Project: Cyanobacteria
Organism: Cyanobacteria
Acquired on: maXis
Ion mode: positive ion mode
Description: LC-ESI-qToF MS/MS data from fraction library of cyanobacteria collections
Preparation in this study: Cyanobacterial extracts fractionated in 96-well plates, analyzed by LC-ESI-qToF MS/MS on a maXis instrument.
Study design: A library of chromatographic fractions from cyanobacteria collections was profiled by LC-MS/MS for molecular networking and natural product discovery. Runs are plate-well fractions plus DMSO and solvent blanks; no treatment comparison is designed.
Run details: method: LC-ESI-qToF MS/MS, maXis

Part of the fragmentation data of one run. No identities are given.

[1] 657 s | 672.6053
picco 174.9386 int. 33
picco 226.9503 int. 49
picco 265.9674 int. 35
picco 282.2873 int. 35
picco 369.3823 int. 42
picco 401.8264 int. 33
picco 640.4493 int. 100
picco 641.4363 int. 41
picco 641.9643 int. 39
picco 650.6635 int. 39
picco 651.6465 int. 45
picco 668.6380 int. 39
picco 669.4576 int. 75
picco 669.6550 int. 42

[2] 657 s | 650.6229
picco 226.9512 int. 41
picco 266.2837 int. 22
picco 284.2980 int. 100
picco 285.2939 int. 39
picco 311.3007 int. 18
picco 409.3975 int. 18
picco 614.6148 int. 17
picco 615.6296 int. 21
picco 632.6270 int. 77
picco 633.6296 int. 66
picco 634.6415 int. 20
picco 647.4308 int. 33
picco 647.6115 int. 35
picco 648.4306 int. 25

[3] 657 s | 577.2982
picco 435.2502 int. 12
picco 447.2157 int. 13
picco 461.2288 int. 16
picco 462.2300 int. 11
picco 464.2876 int. 7
picco 507.2255 int. 8
picco 507.2701 int. 24
picco 508.2776 int. 9
picco 535.2679 int. 100
picco 536.2734 int. 53
picco 537.2740 int. 18
picco 538.2798 int. 6
picco 549.3193 int. 13
picco 575.4100 int. 8

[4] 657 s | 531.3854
picco 158.9649 int. 18
picco 226.9490 int. 100
picco 252.8777 int. 19
picco 279.1936 int. 18
picco 284.3288 int. 25
picco 294.9394 int. 19
picco 362.9314 int. 24
picco 368.9502 int. 22
picco 403.3158 int. 18
picco 515.4434 int. 19
picco 529.3114 int. 27
picco 529.3546 int. 29
picco 529.4041 int. 24
picco 529.5517 int. 19

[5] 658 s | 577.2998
picco 433.2046 int. 4
picco 435.2536 int. 8
picco 447.2194 int. 6
picco 448.2153 int. 3
picco 461.2322 int. 8
picco 506.2249 int. 5
picco 507.2735 int. 13
picco 508.2775 int. 7
picco 517.2553 int. 3
picco 518.2602 int. 3
picco 534.2650 int. 6
picco 535.2698 int. 100
picco 536.2738 int. 30
picco 537.2786 int. 11

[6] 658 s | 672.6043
picco 226.9504 int. 50
picco 294.9359 int. 42
picco 300.2951 int. 62
picco 459.5569 int. 42
picco 597.2470 int. 43
picco 640.4281 int. 56
picco 640.9547 int. 92
picco 651.6376 int. 44
picco 662.9965 int. 42
picco 668.6539 int. 86
picco 669.4676 int. 61
picco 669.6677 int. 100
picco 669.9686 int. 58
picco 670.6215 int. 93

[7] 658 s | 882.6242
picco 136.0511 int. 8
picco 200.9537 int. 12
picco 214.9712 int. 15
picco 226.9497 int. 28
picco 245.0047 int. 14
picco 252.8839 int. 9
picco 430.9232 int. 13
picco 494.5600 int. 12
picco 638.6622 int. 14
picco 639.6580 int. 12
picco 878.6462 int. 18
picco 879.6315 int. 10
picco 880.6472 int. 100
picco 880.8170 int. 10

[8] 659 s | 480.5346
picco 159.9698 int. 51
picco 228.2814 int. 70
picco 242.2852 int. 52
picco 256.2628 int. 52
picco 256.3005 int. 53
picco 274.1402 int. 67
picco 275.1657 int. 49
picco 281.3070 int. 60
picco 294.3318 int. 49
picco 354.2531 int. 61
picco 368.7787 int. 61
picco 441.2949 int. 100
picco 462.4932 int. 65
picco 478.2682 int. 51

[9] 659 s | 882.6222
picco 109.0992 int. 9
picco 226.9536 int. 28
picco 235.1366 int. 10
picco 242.9321 int. 10
picco 243.9360 int. 9
picco 256.9610 int. 10
picco 338.1724 int. 9
picco 430.9158 int. 14
picco 578.8665 int. 9
picco 637.6339 int. 13
picco 638.6588 int. 25
picco 639.6710 int. 10
picco 879.6458 int. 16
picco 880.6458 int. 100

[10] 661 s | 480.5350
picco 160.9784 int. 30
picco 195.0984 int. 31
picco 242.2885 int. 39
picco 252.8782 int. 39
picco 284.8095 int. 36
picco 285.2933 int. 38
picco 327.7293 int. 45
picco 413.2570 int. 26
picco 441.2920 int. 100
picco 442.2972 int. 62
picco 464.3057 int. 34
picco 477.5769 int. 39

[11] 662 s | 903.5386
picco 214.9702 int. 12
picco 226.9523 int. 100
picco 252.8909 int. 11
picco 362.9239 int. 22
picco 430.9112 int. 24
picco 437.1378 int. 11
picco 606.2813 int. 17
picco 622.2916 int. 16
picco 623.2867 int. 20
picco 634.8733 int. 20
picco 770.8704 int. 11
picco 771.8540 int. 14
picco 901.5815 int. 25
picco 901.6004 int. 15

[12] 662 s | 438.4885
picco 185.2091 int. 59
picco 186.2234 int. 99
picco 191.9123 int. 55
picco 207.2346 int. 49
picco 214.2460 int. 70
picco 215.2551 int. 51
picco 231.0929 int. 51
picco 242.2891 int. 49
picco 301.1680 int. 79
picco 302.1753 int. 54
picco 310.3701 int. 51
picco 326.8297 int. 55
picco 367.2143 int. 58
picco 371.1590 int. 100

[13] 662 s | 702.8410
picco 135.8544 int. 8
picco 158.9631 int. 26
picco 161.0241 int. 8
picco 216.9167 int. 8
picco 226.9522 int. 79
picco 362.9254 int. 22
picco 430.9136 int. 100
picco 432.9270 int. 11
picco 498.8976 int. 8
picco 566.8887 int. 22
picco 595.1501 int. 10
picco 620.4109 int. 8
picco 620.9018 int. 8
picco 698.9909 int. 11

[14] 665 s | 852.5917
picco 107.0532 int. 38
picco 214.9715 int. 94
picco 216.9697 int. 58
picco 226.9498 int. 60
picco 243.9471 int. 26
picco 362.9453 int. 24
picco 430.9100 int. 24
picco 495.5637 int. 41
picco 498.9052 int. 28
picco 610.6495 int. 26
picco 612.6437 int. 100
picco 613.6500 int. 80
picco 640.6785 int. 24
picco 816.0746 int. 24

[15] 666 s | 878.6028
picco 200.9485 int. 25
picco 213.9546 int. 23
picco 214.9705 int. 39
picco 216.9663 int. 52
picco 226.9472 int. 100
picco 301.2243 int. 23
picco 362.9267 int. 33
picco 426.2247 int. 25
picco 448.1999 int. 27
picco 456.8603 int. 23
picco 458.3004 int. 26
picco 508.2184 int. 26
picco 522.5931 int. 33
picco 638.6542 int. 62

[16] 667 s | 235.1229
picco 117.0811 int. 79
picco 122.0571 int. 100
picco 159.1029 int. 79
picco 191.9040 int. 93
picco 207.1457 int. 66
picco 222.8956 int. 79
picco 233.0816 int. 71
picco 233.1208 int. 70

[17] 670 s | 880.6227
picco 158.9658 int. 35
picco 216.9688 int. 30
picco 226.9523 int. 100
picco 294.9433 int. 30
picco 362.9245 int. 57
picco 386.9595 int. 28
picco 494.5675 int. 38
picco 522.5713 int. 33
picco 608.8775 int. 33
picco 638.6565 int. 98
picco 639.6855 int. 59
picco 692.8157 int. 30
picco 877.7206 int. 29
picco 878.6281 int. 86

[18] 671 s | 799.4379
picco 166.0888 int. 45
picco 226.9518 int. 100
picco 248.0897 int. 68
picco 279.1325 int. 41
picco 362.9229 int. 70
picco 372.2503 int. 35
picco 394.2340 int. 33
picco 430.9145 int. 44
picco 498.8979 int. 62
picco 543.2626 int. 84
picco 544.2629 int. 44
picco 592.8098 int. 32
picco 634.8777 int. 33
picco 763.4855 int. 62

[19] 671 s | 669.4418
picco 158.9648 int. 42
picco 226.9541 int. 100
picco 227.9655 int. 33
picco 264.2710 int. 33
picco 282.2764 int. 36
picco 285.2692 int. 49
picco 300.2894 int. 45
picco 301.2409 int. 33
picco 362.9259 int. 62
picco 368.3847 int. 28
picco 430.9107 int. 63
picco 621.5444 int. 32
picco 652.7675 int. 34
picco 666.9839 int. 53

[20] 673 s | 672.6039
picco 158.9643 int. 7
picco 166.1317 int. 5
picco 226.9533 int. 18
picco 507.1409 int. 5
picco 540.8797 int. 9
picco 605.4800 int. 6
picco 650.6428 int. 6
picco 668.6522 int. 13
picco 669.4623 int. 100
picco 669.6537 int. 5
picco 669.9648 int. 95
picco 670.4641 int. 43
picco 670.6147 int. 8
picco 670.9669 int. 27

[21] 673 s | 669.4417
picco 146.1171 int. 39
picco 226.9537 int. 92
picco 282.2815 int. 53
picco 362.9288 int. 100
picco 415.3014 int. 30
picco 430.9132 int. 81
picco 498.9052 int. 37
picco 532.9437 int. 27
picco 599.3256 int. 27
picco 647.6014 int. 26
picco 658.4642 int. 28
picco 666.9810 int. 34
picco 667.4032 int. 37
picco 667.4891 int. 45

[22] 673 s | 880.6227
picco 107.0446 int. 50
picco 135.0432 int. 54
picco 136.0511 int. 50
picco 214.9734 int. 56
picco 226.9513 int. 84
picco 244.9961 int. 76
picco 372.1834 int. 55
picco 517.7682 int. 57
picco 638.6504 int. 84
picco 639.6580 int. 74
picco 640.6617 int. 74
picco 844.1042 int. 50
picco 856.2842 int. 59
picco 878.6335 int. 100

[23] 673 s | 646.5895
picco 226.9509 int. 58
picco 227.8092 int. 37
picco 252.8776 int. 40
picco 255.2885 int. 35
picco 277.1398 int. 36
picco 284.2961 int. 44
picco 362.3894 int. 37
picco 371.1752 int. 39
picco 442.8723 int. 42
picco 611.4280 int. 40
picco 611.9224 int. 37
picco 614.6195 int. 42
picco 632.6315 int. 100
picco 643.4095 int. 47

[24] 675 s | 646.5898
picco 106.9521 int. 53
picco 158.9660 int. 51
picco 226.9554 int. 51
picco 280.2665 int. 45
picco 284.2863 int. 100
picco 327.0880 int. 51
picco 333.2861 int. 48
picco 356.3800 int. 43
picco 362.9307 int. 79
picco 372.1763 int. 62
picco 402.4214 int. 50
picco 484.1880 int. 46
picco 579.3884 int. 44
picco 632.6305 int. 73

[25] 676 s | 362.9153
picco 90.9783 int. 12
picco 158.9321 int. 6
picco 158.9640 int. 83
picco 224.9413 int. 6
picco 226.9536 int. 100
picco 227.9513 int. 7
picco 235.2070 int. 6
picco 240.9861 int. 5
picco 253.1378 int. 5
picco 281.2138 int. 5
picco 293.2110 int. 5
picco 360.3663 int. 6
picco 361.1894 int. 10
picco 361.2433 int. 7

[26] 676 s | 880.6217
picco 200.9574 int. 34
picco 216.9681 int. 42
picco 226.9518 int. 100
picco 243.0016 int. 64
picco 245.0083 int. 31
picco 261.1476 int. 30
picco 336.9314 int. 40
picco 419.2457 int. 35
picco 434.1222 int. 30
picco 608.8700 int. 37
picco 638.6600 int. 86
picco 639.6617 int. 39
picco 673.6426 int. 33
picco 878.6381 int. 87

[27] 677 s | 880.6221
picco 158.9646 int. 53
picco 162.1293 int. 26
picco 200.9513 int. 38
picco 214.9703 int. 33
picco 216.9721 int. 26
picco 226.9508 int. 100
picco 227.9569 int. 39
picco 244.9972 int. 28
picco 270.9666 int. 26
picco 430.9139 int. 29
picco 566.9005 int. 41
picco 578.8381 int. 36
picco 638.6591 int. 38
picco 878.6441 int. 58

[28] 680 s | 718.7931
picco 226.9582 int. 75
picco 325.1441 int. 61
picco 388.9275 int. 74
picco 420.0693 int. 64
picco 447.9303 int. 70
picco 646.6041 int. 100
picco 647.6196 int. 64
picco 648.6620 int. 65
picco 714.6750 int. 55
picco 715.6669 int. 84
picco 715.7206 int. 75
picco 716.1786 int. 56
picco 716.4183 int. 56
picco 716.7083 int. 74

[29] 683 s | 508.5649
picco 121.0419 int. 66
picco 143.1380 int. 66
picco 226.9533 int. 69
picco 254.2850 int. 70
picco 256.2947 int. 80
picco 305.1507 int. 77
picco 371.1655 int. 100
picco 374.1723 int. 69
picco 413.2533 int. 67
picco 438.1610 int. 64
picco 439.1479 int. 62
picco 441.1742 int. 92
picco 441.7941 int. 61
picco 489.4582 int. 64

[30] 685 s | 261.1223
picco 130.0875 int. 52
picco 139.0976 int. 48
picco 178.9840 int. 41
picco 203.0301 int. 39
picco 219.0967 int. 46
picco 259.0310 int. 100
picco 259.0880 int. 41
picco 259.1125 int. 71

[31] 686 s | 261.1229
picco 61.0054 int. 50
picco 104.8714 int. 50
picco 158.9647 int. 53
picco 190.9813 int. 51
picco 231.2166 int. 54
picco 259.1314 int. 67
picco 259.1542 int. 100
picco 259.2119 int. 63

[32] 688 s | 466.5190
picco 158.9596 int. 34
picco 214.2602 int. 42
picco 226.9513 int. 51
picco 242.2868 int. 82
picco 243.2837 int. 42
picco 251.1279 int. 34
picco 312.7652 int. 47
picco 336.2027 int. 40
picco 362.9168 int. 34
picco 409.7203 int. 34
picco 430.7739 int. 56
picco 463.7706 int. 100
picco 464.3011 int. 47
picco 464.5222 int. 40

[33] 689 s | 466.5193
picco 158.9641 int. 89
picco 177.1272 int. 58
picco 226.9538 int. 73
picco 242.2859 int. 100
picco 243.2927 int. 80
picco 265.9538 int. 59
picco 301.1701 int. 66
picco 330.1717 int. 61
picco 354.9754 int. 59
picco 355.9960 int. 70
picco 400.1282 int. 59
picco 463.3020 int. 80
picco 464.2668 int. 68
picco 464.5184 int. 57

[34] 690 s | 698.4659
picco 158.9603 int. 24
picco 226.9502 int. 100
picco 294.9370 int. 15
picco 311.2889 int. 13
picco 430.9106 int. 29
picco 498.8964 int. 13
picco 566.8764 int. 13
picco 628.8582 int. 9
picco 654.0739 int. 10
picco 669.9572 int. 13
picco 679.3597 int. 11
picco 694.6219 int. 11
picco 696.6299 int. 29
picco 698.4763 int. 67

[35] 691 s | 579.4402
picco 184.8886 int. 75
picco 256.2632 int. 93
picco 288.1530 int. 86
picco 295.9445 int. 81
picco 308.9396 int. 76
picco 362.9307 int. 95
picco 438.7309 int. 86
picco 443.8794 int. 85
picco 464.5225 int. 76
picco 492.5431 int. 81
picco 517.2466 int. 90
picco 537.5792 int. 98
picco 576.3796 int. 100
picco 576.3986 int. 90

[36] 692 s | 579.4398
picco 240.2789 int. 58
picco 254.2841 int. 82
picco 283.1390 int. 59
picco 320.8731 int. 65
picco 375.9173 int. 58
picco 481.5116 int. 61
picco 492.5430 int. 78
picco 535.2662 int. 65
picco 536.2726 int. 63
picco 536.5762 int. 75
picco 537.2625 int. 63
picco 537.5807 int. 69
picco 576.3866 int. 86
picco 577.3783 int. 100

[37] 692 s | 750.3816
picco 226.9497 int. 13
picco 328.2118 int. 9
picco 430.9135 int. 10
picco 494.5667 int. 10
picco 693.3482 int. 16
picco 709.3800 int. 100
picco 710.3802 int. 53
picco 711.3809 int. 50
picco 712.3801 int. 21
picco 746.8447 int. 29
picco 747.4384 int. 11
picco 747.8498 int. 37
picco 748.7064 int. 11
picco 748.8569 int. 10

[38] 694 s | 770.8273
picco 158.9641 int. 22
picco 202.1634 int. 9
picco 226.9511 int. 100
picco 254.0188 int. 9
picco 362.9247 int. 15
picco 430.9168 int. 41
picco 431.9066 int. 17
picco 494.5560 int. 13
picco 498.9020 int. 26
picco 499.9106 int. 9
picco 566.8889 int. 18
picco 634.8809 int. 10
picco 702.8596 int. 11
picco 744.5150 int. 10

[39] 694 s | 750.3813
picco 158.9685 int. 5
picco 226.9549 int. 4
picco 362.9199 int. 6
picco 494.5619 int. 4
picco 709.3801 int. 100
picco 710.3815 int. 23
picco 711.3798 int. 27
picco 712.3824 int. 21
picco 713.3764 int. 4
picco 715.1509 int. 5
picco 746.8451 int. 16
picco 747.8453 int. 11
picco 748.7307 int. 4
picco 748.8690 int. 5

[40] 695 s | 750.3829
picco 226.9549 int. 3
picco 388.8720 int. 3
picco 612.6371 int. 3
picco 632.4330 int. 3
picco 693.3463 int. 4
picco 695.3509 int. 4
picco 709.3790 int. 100
picco 710.3835 int. 51
picco 711.3809 int. 49
picco 712.3796 int. 21
picco 713.3833 int. 7
picco 746.8438 int. 5
picco 747.8594 int. 7
picco 748.8534 int. 3

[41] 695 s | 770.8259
picco 158.9633 int. 33
picco 226.9520 int. 100
picco 294.9367 int. 13
picco 322.0970 int. 13
picco 362.9221 int. 30
picco 417.0138 int. 12
picco 430.9185 int. 25
picco 473.0853 int. 21
picco 498.8982 int. 69
picco 499.9146 int. 14
picco 566.8911 int. 23
picco 634.8675 int. 20
picco 706.6284 int. 13
picco 766.4976 int. 18

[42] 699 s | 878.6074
picco 155.1092 int. 45
picco 200.9513 int. 48
picco 226.9498 int. 92
picco 233.1209 int. 45
picco 243.0021 int. 63
picco 245.0045 int. 61
picco 362.9210 int. 59
picco 494.5887 int. 69
picco 573.1403 int. 44
picco 608.8687 int. 49
picco 638.6660 int. 100
picco 639.6554 int. 93
picco 667.7002 int. 59
picco 834.2712 int. 44

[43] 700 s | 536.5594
picco 226.9545 int. 32
picco 254.2925 int. 37
picco 259.2763 int. 31
picco 284.2941 int. 100
picco 284.8132 int. 33
picco 326.3513 int. 42
picco 399.3582 int. 31
picco 496.3108 int. 44
picco 504.3366 int. 44
picco 520.6087 int. 37
picco 532.3623 int. 35
picco 533.8557 int. 36
picco 534.5480 int. 44
picco 534.6119 int. 35

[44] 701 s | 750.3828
picco 693.3494 int. 3
picco 694.3540 int. 1
picco 695.3505 int. 1
picco 709.3820 int. 100
picco 710.3843 int. 37
picco 711.3809 int. 48
picco 712.3821 int. 24
picco 713.3858 int. 3
picco 746.8409 int. 2
picco 747.8552 int. 2

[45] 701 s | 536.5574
picco 140.9698 int. 31
picco 184.9029 int. 42
picco 226.9503 int. 61
picco 242.2977 int. 34
picco 256.2629 int. 32
picco 265.9613 int. 32
picco 284.2952 int. 100
picco 328.0895 int. 28
picco 430.8979 int. 29
picco 435.9566 int. 36
picco 533.8686 int. 31
picco 534.3080 int. 28
picco 534.5523 int. 41
picco 534.5987 int. 42

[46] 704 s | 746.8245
picco 521.2316 int. 1
picco 653.3216 int. 3
picco 693.3504 int. 5
picco 694.3528 int. 3
picco 695.3524 int. 1
picco 709.3810 int. 100
picco 710.3826 int. 38
picco 711.3798 int. 11

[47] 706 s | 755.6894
picco 523.2216 int. 3
picco 612.6393 int. 3
picco 613.6611 int. 3
picco 656.3213 int. 2
picco 695.3456 int. 8
picco 696.3580 int. 5
picco 709.3741 int. 3
picco 710.3827 int. 26
picco 711.3812 int. 100
picco 712.3830 int. 60
picco 713.3885 int. 19
picco 714.3827 int. 2
picco 751.4099 int. 2
picco 753.4155 int. 2

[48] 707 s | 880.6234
picco 164.0836 int. 20
picco 198.9784 int. 20
picco 214.9729 int. 49
picco 226.9500 int. 100
picco 244.9969 int. 49
picco 265.9633 int. 32
picco 270.9762 int. 26
picco 365.0922 int. 31
picco 466.5445 int. 31
picco 638.6533 int. 57
picco 639.6589 int. 31
picco 666.6802 int. 28
picco 764.7082 int. 23
picco 878.6302 int. 33

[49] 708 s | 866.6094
picco 158.9655 int. 11
picco 226.9515 int. 32
picco 320.8653 int. 12
picco 362.9183 int. 9
picco 430.9098 int. 19
picco 466.5260 int. 10
picco 467.5398 int. 10
picco 533.2574 int. 18
picco 534.2561 int. 9
picco 566.8923 int. 11
picco 592.2646 int. 21
picco 593.2720 int. 100
picco 594.2778 int. 16
picco 608.4176 int. 9

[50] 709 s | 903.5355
picco 158.9625 int. 28
picco 226.9523 int. 100
picco 430.9071 int. 14
picco 498.9098 int. 23
picco 535.2335 int. 16
picco 536.2388 int. 24
picco 561.2466 int. 15
picco 563.2585 int. 20
picco 622.2845 int. 18
picco 623.2833 int. 43
picco 624.2932 int. 20
picco 625.2671 int. 22
picco 634.8737 int. 19
picco 901.5517 int. 41

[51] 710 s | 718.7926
picco 158.9636 int. 95
picco 199.1465 int. 48
picco 214.1520 int. 46
picco 226.9500 int. 100
picco 272.0809 int. 50
picco 352.8941 int. 46
picco 417.9036 int. 53
picco 446.8886 int. 53
picco 551.2313 int. 48
picco 715.5908 int. 52
picco 715.6855 int. 56
picco 716.3896 int. 58
picco 716.6867 int. 49
picco 716.8107 int. 85

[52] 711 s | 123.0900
picco 48.0722 int. 27
picco 92.0480 int. 19
picco 103.9548 int. 18
picco 105.9568 int. 21
picco 106.0636 int. 47
picco 107.0732 int. 100
picco 108.0746 int. 23
picco 108.8767 int. 18
picco 121.0888 int. 33
picco 123.0931 int. 98

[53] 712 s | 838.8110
picco 145.1065 int. 11
picco 158.9617 int. 18
picco 214.9792 int. 10
picco 226.9510 int. 100
picco 362.9248 int. 26
picco 430.9169 int. 25
picco 498.9026 int. 18
picco 566.8881 int. 34
picco 599.7267 int. 11
picco 634.8822 int. 18
picco 702.8632 int. 31
picco 706.6348 int. 13
picco 770.8377 int. 14
picco 836.6024 int. 11

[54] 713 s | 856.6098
picco 136.0531 int. 5
picco 214.9718 int. 11
picco 216.9704 int. 8
picco 226.9534 int. 9
picco 226.9888 int. 4
picco 243.0009 int. 6
picco 244.9969 int. 5
picco 430.9194 int. 5
picco 612.6432 int. 15
picco 613.6492 int. 8
picco 614.6498 int. 4
picco 640.6769 int. 6
picco 853.6278 int. 5
picco 854.6412 int. 100

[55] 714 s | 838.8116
picco 94.9599 int. 8
picco 226.8648 int. 10
picco 226.9530 int. 100
picco 291.1962 int. 8
picco 294.9384 int. 12
picco 362.9253 int. 12
picco 388.1158 int. 8
picco 430.9166 int. 18
picco 566.8928 int. 28
picco 634.8768 int. 12
picco 702.8677 int. 33
picco 740.6653 int. 9
picco 770.8486 int. 13
picco 772.8598 int. 9

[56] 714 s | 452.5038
picco 127.0347 int. 63
picco 190.9816 int. 100
picco 200.2018 int. 90
picco 216.9255 int. 68
picco 237.1033 int. 64
picco 259.0220 int. 64
picco 265.9650 int. 83
picco 342.8736 int. 75
picco 354.8125 int. 64
picco 371.1559 int. 76
picco 372.1770 int. 80
picco 385.2395 int. 86
picco 413.2713 int. 69
picco 434.3755 int. 64

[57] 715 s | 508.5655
picco 176.0326 int. 71
picco 200.7675 int. 80
picco 256.3016 int. 61
picco 273.1620 int. 64
picco 279.2011 int. 63
picco 284.2986 int. 63
picco 284.3339 int. 64
picco 371.1567 int. 100
picco 469.7796 int. 63
picco 487.7760 int. 69
picco 488.5367 int. 61
picco 490.8399 int. 80
picco 505.5736 int. 63
picco 506.5639 int. 74

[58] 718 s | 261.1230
picco 231.1651 int. 89
picco 243.1597 int. 70
picco 259.0229 int. 71
picco 259.1402 int. 100

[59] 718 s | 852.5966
picco 158.9630 int. 19
picco 160.0832 int. 14
picco 214.9700 int. 30
picco 216.9681 int. 27
picco 226.9519 int. 100
picco 226.9874 int. 21
picco 583.8860 int. 14
picco 583.9341 int. 15
picco 612.6440 int. 76
picco 613.6483 int. 39
picco 614.6494 int. 18
picco 640.6732 int. 52
picco 641.6721 int. 19
picco 849.6296 int. 16

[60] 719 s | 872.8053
picco 200.9540 int. 16
picco 226.9519 int. 100
picco 362.9269 int. 19
picco 430.9203 int. 31
picco 498.8943 int. 26
picco 533.2532 int. 24
picco 534.2593 int. 23
picco 566.8905 int. 21
picco 592.2599 int. 14
picco 593.2749 int. 35
picco 634.8710 int. 17
picco 868.6341 int. 14
picco 869.6741 int. 16
picco 870.6681 int. 19
